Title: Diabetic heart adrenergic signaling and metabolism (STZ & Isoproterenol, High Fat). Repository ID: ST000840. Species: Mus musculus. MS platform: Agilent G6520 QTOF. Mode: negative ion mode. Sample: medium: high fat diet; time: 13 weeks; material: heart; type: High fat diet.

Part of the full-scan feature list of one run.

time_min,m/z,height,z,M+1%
8.41,538.980,9.7e2,-,-
8.41,917.546,9.3e2,1,57
8.41,851.468,8.4e2,-,-
8.43,887.490,2.1e3,1,56
8.43,210.030,1.2e3,-,-
8.45,934.569,8.4e2,-,-
8.48,789.004,8.4e2,-,-
8.51,754.041,9.9e2,-,-
8.51,136.882,9.7e2,-,-
8.51,937.972,9.0e2,-,-
8.54,1023.985,4.5e3,-,-
8.54,376.016,3.6e3,-,-
8.54,1025.031,1.6e3,-,-
8.56,503.025,2.5e3,-,-
8.58,1046.997,1.2e3,-,-
8.59,1137.566,1.4e3,-,-
8.59,1121.981,8.3e2,-,-
8.61,1136.076,4.0e3,-,-
8.61,1064.081,1.5e3,2,78
8.61,649.020,9.7e2,-,-
8.63,514.263,1.3e3,-,-
8.63,754.047,8.9e2,1,68
8.64,1188.590,4.4e3,1,40
8.64,898.516,1.3e3,-,-
8.64,1127.578,8.7e2,-,-
8.66,1127.083,2.8e3,-,-
8.66,1073.571,1.9e3,-,-
8.66,879.058,1.6e3,-,-
8.66,158.073,8.4e2,-,-
8.68,1135.578,2.6e3,1,102
8.68,1082.577,1.8e3,-,-
8.68,172.088,9.6e2,-,-
8.69,1188.091,4.3e3,-,-
8.69,1063.580,2.8e3,-,-
8.71,1124.587,4.0e3,1,97
8.71,1072.571,1.9e3,-,-
8.73,1061.581,4.5e3,-,-
8.73,1074.074,1.2e3,2,108
8.73,1138.081,8.4e2,-,-
8.74,1197.583,4.7e3,2,73
